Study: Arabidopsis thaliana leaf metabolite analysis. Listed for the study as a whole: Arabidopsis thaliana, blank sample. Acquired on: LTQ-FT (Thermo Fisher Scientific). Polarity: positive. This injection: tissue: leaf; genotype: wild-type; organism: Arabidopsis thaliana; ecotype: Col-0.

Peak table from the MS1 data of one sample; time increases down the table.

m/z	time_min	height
376.031	14.82	4.6e3
611.287	14.84	7.4e3
249.206	14.85	1.5e4
307.996	14.87	4.5e3
236.184	14.93	2.1e4
249.206	14.93	1.6e4
438.118	14.95	1.5e4
540.946	14.95	8.7e3
540.612	14.99	1.0e4
1147.756	15.04	1.0e4
810.385	15.04	6.8e3
1101.643	15.05	6.7e3
249.206	15.07	2.0e4
235.177	15.12	1.1e4
236.184	15.13	2.0e4
271.188	15.13	1.2e4
385.106	15.16	2.4e4
821.404	15.19	6.3e3
810.889	15.19	6.0e3
1120.728	15.22	1.5e4
1147.758	15.25	9.3e3
378.029	15.27	7.7e3
311.995	15.28	2.0e4
249.206	15.28	2.0e4
376.041	15.30	1.2e4
1146.754	15.32	1.1e4
810.386	15.38	8.2e3
611.287	15.48	6.9e3
416.119	15.55	1.4e4
451.039	15.57	1.8e4
378.039	15.57	1.0e4
249.206	15.59	2.1e4
1140.655	15.59	2.1e4
385.106	15.64	2.7e4
811.920	15.65	1.9e4
609.264	15.65	9.0e3
1139.651	15.67	2.5e4
810.385	15.68	7.1e3
438.118	15.71	2.5e4
226.071	15.73	3.3e4
818.411	15.73	1.1e4
267.097	15.74	1.3e4
611.287	15.85	1.0e4
1120.729	15.87	1.3e4
378.028	15.87	4.2e3
236.184	15.88	1.4e4
236.184	15.94	2.0e4
311.001	15.97	1.2e4
376.041	16.01	1.2e4
236.184	16.04	1.8e4
810.888	16.05	5.1e3
249.206	16.08	1.9e4
1146.753	16.10	1.4e4
249.207	16.11	1.2e4
378.039	16.11	1.1e4
607.265	16.11	1.1e4
818.411	16.13	7.1e3
1147.756	16.16	6.9e3
342.116	16.17	1.3e4
376.031	16.19	6.6e3
1141.659	16.24	7.3e3
235.183	16.24	7.3e3
1101.643	16.25	7.2e3
1125.631	16.25	5.1e3
249.206	16.28	1.5e4
609.264	16.28	7.6e3
311.995	16.30	1.7e4
438.118	16.41	1.0e4
540.612	16.42	1.1e4
376.031	16.44	4.8e3
235.187	16.45	4.6e3
249.206	16.47	1.7e4
810.386	16.48	7.8e3
307.996	16.50	5.4e3
309.993	16.50	5.0e3
271.188	16.53	1.2e4
1146.754	16.56	1.1e4
311.995	16.57	2.0e4
1101.644	16.65	5.5e3
1140.655	16.68	1.1e4
309.004	16.70	9.5e3
376.031	16.70	6.1e3
307.995	16.70	4.5e3
249.206	16.84	1.5e4
235.183	16.87	5.2e3
236.184	16.88	2.4e4
376.042	16.88	1.5e4
611.287	16.88	1.2e4
609.263	16.88	7.9e3
249.206	16.95	1.6e4
379.038	16.96	1.3e4
240.050	17.01	2.4e4
240.050	17.02	2.2e4
1147.756	17.02	9.3e3
240.052	17.04	7.0e3
540.612	17.11	1.3e4
384.115	17.16	2.7e4
271.188	17.21	1.4e4
236.185	17.21	6.0e3
810.888	17.22	6.9e3
1146.751	17.24	6.8e3
309.004	17.27	9.8e3
378.039	17.31	1.1e4
1125.629	17.31	5.7e3
307.996	17.33	5.6e3
236.184	17.34	2.5e4
249.206	17.38	1.8e4
376.031	17.41	7.3e3
540.946	17.44	1.4e4
415.121	17.47	8.7e3
249.206	17.50	2.1e4
271.188	17.51	1.2e4
416.120	17.53	1.4e4
1101.640	17.54	9.6e3
377.041	17.56	1.4e4
1140.656	17.56	1.1e4
540.612	17.60	1.4e4
376.042	17.62	1.3e4
810.886	17.64	5.0e3
1102.745	17.67	5.5e3
309.004	17.68	8.7e3
236.184	17.70	2.3e4
311.995	17.70	2.1e4
1146.755	17.70	8.3e3
1125.629	17.71	8.2e3
611.286	17.71	7.7e3
609.298	17.71	5.4e3
235.178	17.73	1.5e4
432.245	17.77	2.6e4
307.996	17.77	6.4e3
249.206	17.82	1.6e4
557.286	17.85	2.0e4
668.341	17.87	3.6e4
834.924	17.87	2.7e4
667.739	17.88	3.7e4
668.541	17.88	2.1e4
834.673	17.90	3.3e4
1112.893	17.93	1.1e4
249.206	17.94	2.1e4
376.018	17.99	4.9e3
376.041	18.05	9.3e3
810.888	18.08	7.9e3
236.184	18.09	2.0e4
1101.643	18.09	6.8e3
314.181	18.13	2.8e4
319.136	18.14	3.8e4
377.041	18.17	1.7e4
1146.754	18.17	1.4e4
319.139	18.19	5.1e3
376.031	18.22	6.1e3
540.947	18.25	8.4e3
378.038	18.26	1.1e4
271.188	18.29	1.5e4
1102.646	18.31	6.4e3
746.235	18.34	1.2e4
236.184	18.35	2.2e4
1049.964	18.37	1.2e4
238.093	18.37	9.9e3
497.129	18.40	2.5e4
1120.728	18.40	1.5e4
400.150	18.40	1.3e4
607.265	18.40	7.3e3
307.996	18.40	6.3e3
559.076	18.42	1.5e4
1050.465	18.42	1.3e4
502.084	18.43	2.5e4
249.206	18.43	1.9e4
518.050	18.45	1.2e4
311.001	18.45	8.6e3
1101.643	18.45	8.1e3
376.042	18.46	1.4e4
953.429	18.52	1.2e4
378.028	18.52	6.9e3
810.386	18.57	7.7e3
1140.654	18.58	9.3e3
540.612	18.62	1.3e4
818.414	18.63	7.8e3
236.184	18.65	2.2e4
355.114	18.69	2.4e4
810.888	18.75	6.6e3
611.287	18.80	1.1e4
309.004	18.86	7.2e3
235.186	18.88	4.1e3
298.097	18.89	1.3e4
311.995	18.91	1.9e4
609.264	18.91	8.3e3
1101.644	18.92	8.2e3
311.001	18.92	8.2e3
607.265	18.92	6.6e3
379.038	18.98	1.7e4
1125.630	18.98	7.3e3
596.802	19.06	3.3e4
511.402	19.11	1.9e4
596.134	19.12	3.2e4
715.377	19.12	8.4e3
715.761	19.14	3.1e4
376.042	19.15	1.7e4
271.188	19.15	1.4e4
609.263	19.17	9.6e3
894.199	19.18	3.7e4
